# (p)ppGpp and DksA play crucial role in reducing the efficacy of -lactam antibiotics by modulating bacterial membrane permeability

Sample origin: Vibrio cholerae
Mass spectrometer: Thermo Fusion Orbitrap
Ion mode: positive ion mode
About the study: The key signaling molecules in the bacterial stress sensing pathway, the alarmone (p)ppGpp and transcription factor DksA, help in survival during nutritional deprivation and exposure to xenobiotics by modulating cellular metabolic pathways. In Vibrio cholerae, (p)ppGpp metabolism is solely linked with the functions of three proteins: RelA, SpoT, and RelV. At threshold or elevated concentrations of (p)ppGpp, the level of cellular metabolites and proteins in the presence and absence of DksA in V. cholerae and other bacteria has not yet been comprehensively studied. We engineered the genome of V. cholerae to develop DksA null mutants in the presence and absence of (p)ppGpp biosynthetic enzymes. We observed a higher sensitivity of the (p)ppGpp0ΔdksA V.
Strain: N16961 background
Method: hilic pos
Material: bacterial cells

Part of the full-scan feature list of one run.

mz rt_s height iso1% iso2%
407.302 65 5.4e4 - -
364.342 65 5.2e4 - -
386.327 65 3.1e4 - -
105.898 66 1.0e5 - -
672.526 66 9.9e4 - -
348.311 66 9.9e4 - -
380.337 66 9.1e4 - -
517.350 66 8.7e4 - -
533.346 66 8.7e4 - -
450.380 66 8.6e4 - -
852.402 66 8.2e4 - -
445.293 66 8.1e4 - -
279.123 66 8.0e4 - -
127.039 66 6.7e4 - -
91.054 66 5.0e4 - -
147.065 66 5.0e4 - -
263.128 66 4.9e4 - -
307.227 66 4.4e4 - -
390.322 66 4.0e4 - -
373.295 66 2.5e4 - -
732.547 68 9.7e4 - -
688.520 68 9.6e4 - -
517.279 68 8.1e4 - -
702.536 68 7.8e4 - -
528.295 68 6.5e4 - -
393.385 68 6.1e4 - -
414.716 68 5.7e4 - -
494.253 68 5.7e4 - -
776.578 68 5.4e4 - -
746.563 68 4.8e4 - -
760.579 68 4.8e4 - -
535.902 68 4.8e4 - -
117.070 68 3.6e4 - -
110.629 68 2.9e4 - -
472.363 70 9.5e4 - -
601.440 70 9.5e4 - -
623.453 70 9.5e4 70 -
686.463 70 8.9e4 - -
747.533 70 8.6e4 110 -
557.414 70 7.9e4 - -
579.427 70 7.7e4 - -
256.264 70 6.5e4 - -
443.277 70 5.7e4 - -
551.144 70 5.7e4 - -
513.319 70 5.2e4 - -
431.207 70 4.7e4 - -
534.306 70 4.4e4 - -
298.274 70 2.4e4 - -
320.207 70 2.3e4 - -
339.289 72 8.4e4 - -
667.479 72 7.2e4 - -
733.518 72 5.4e4 67 -
770.048 72 5.2e4 - -
429.191 72 5.2e4 - -
689.993 72 4.6e4 - -
297.133 72 4.5e4 - -
459.250 72 3.4e4 - -
835.586 72 2.1e4 - -
500.298 73 8.6e4 - -
447.201 73 7.1e4 - -
469.162 73 6.4e4 - -
577.744 73 4.5e4 - -
139.915 73 4.5e4 - -
559.183 73 4.4e4 - -
755.531 73 3.7e4 68 -
548.393 73 3.4e4 113 -
777.544 73 2.8e4 98 -
123.080 73 2.5e4 - -
524.374 73 2.4e4 - -
166.086 73 2.4e4 - -
345.131 75 1.0e5 - -
269.129 75 5.3e4 - -
464.228 75 3.4e4 - -
115.075 75 1.6e4 - -
252.189 75 1.5e4 - -
367.238 75 1.5e4 - -
136.022 75 1.4e4 - -
102.128 75 1.3e4 - -
774.528 77 5.7e4 47 -
471.308 77 5.0e4 - -
746.497 79 6.5e4 - -
702.507 79 3.1e4 - -
710.473 79 3.0e4 - -
678.471 81 9.9e4 - -
706.503 81 9.5e4 - -
272.259 81 9.1e4 - -
523.332 81 8.9e4 - -
305.136 81 6.4e4 - -
680.485 81 4.1e4 - -
284.207 81 2.8e4 - -
437.266 81 2.0e4 - -
318.191 81 1.8e4 - -
419.256 81 1.6e4 - -
285.242 82 1.0e5 - -
476.275 82 1.0e5 - -
384.288 82 9.4e4 - -
393.240 82 8.8e4 23 -
502.291 82 8.0e4 - -
468.308 82 7.8e4 - -
388.254 82 7.4e4 - -
390.358 82 6.9e4 - -
344.254 82 6.9e4 - -
468.272 82 6.9e4 - -
335.254 82 6.6e4 - -
288.253 82 6.6e4 - -
344.228 82 6.6e4 - -
242.284 82 6.3e4 - -
315.134 82 6.1e4 - -
331.223 82 5.7e4 - -
299.149 82 5.4e4 - -
476.307 82 5.2e4 - -
428.277 82 5.0e4 - -
398.230 82 4.7e4 - -
348.274 82 4.6e4 - -
272.295 82 4.4e4 - -
584.357 82 4.1e4 - -
348.311 82 3.9e4 - -
694.422 82 3.7e4 - -
608.386 82 3.4e4 - -
376.342 82 3.4e4 - -
274.006 82 3.2e4 - -
628.884 82 3.1e4 - -
496.304 82 3.1e4 - -
520.333 82 2.9e4 - -
448.243 82 2.9e4 - -
316.176 82 2.8e4 - -
404.337 82 2.8e4 - -
716.435 82 2.7e4 - -
328.321 82 2.5e4 - -
409.235 82 2.3e4 - -
333.145 82 2.3e4 - -
365.157 82 2.1e4 - -
409.183 82 2.0e4 - -
595.318 82 1.7e4 - -
156.138 84 9.7e4 - -
300.202 84 7.2e4 - -
556.220 84 6.4e4 - -
321.131 84 4.9e4 - -
432.280 84 4.9e4 - -
514.231 84 4.2e4 - -
273.071 84 4.1e4 - -
275.485 84 4.0e4 - -
274.541 84 3.6e4 - -
672.409 84 3.3e4 - -
442.256 84 2.7e4 - -
226.180 84 1.6e4 - -
132.102 84 1.2e4 - -
140.002 86 8.5e4 - -
277.105 86 5.1e4 - -
512.215 86 3.8e4 - -
340.259 86 3.5e4 - -
165.051 86 3.4e4 - -
604.137 86 2.7e4 - -
120.966 86 2.0e4 - -
299.198 86 1.9e4 - -
283.175 86 1.8e4 - -
181.028 87 7.5e4 - -
195.123 87 6.3e4 - -
239.149 87 5.4e4 - -
233.079 87 4.7e4 - -
453.343 87 3.3e4 - -
256.175 87 2.3e4 - -
566.428 87 2.3e4 32 -
215.223 87 2.3e4 - -
491.299 87 1.1e4 - -
200.023 87 1.1e4 - -
180.930 87 1.1e4 - -
456.169 87 9.9e3 - -
146.081 87 8.5e3 - -
142.035 87 6.9e3 - -
316.223 89 4.3e4 - -
130.159 89 2.7e4 - -
138.091 89 2.2e4 - -
227.175 89 1.8e4 - -
102.055 89 1.5e4 - -
315.253 89 1.2e4 - -
246.020 89 1.0e4 - -
182.092 89 9.7e3 - -
616.447 89 9.6e3 - -
199.001 89 7.9e3 - -
136.062 91 8.5e4 7 -
260.761 91 6.2e4 - -
299.094 91 4.2e4 - -
134.081 91 4.1e4 - -
396.647 91 3.0e4 - -
484.556 91 2.4e4 - -
330.239 91 2.4e4 - -
560.486 91 1.7e4 - -
392.652 91 1.6e4 - -
542.514 91 1.6e4 - -
94.930 91 1.5e4 - -
546.509 91 1.2e4 - -
377.263 91 1.2e4 - -
159.113 91 9.5e3 - -
528.538 91 8.7e3 - -
526.541 91 8.1e3 - -
401.276 91 7.7e3 - -
441.307 91 7.4e3 - -
456.603 91 6.8e3 - -
602.471 91 6.4e3 - -
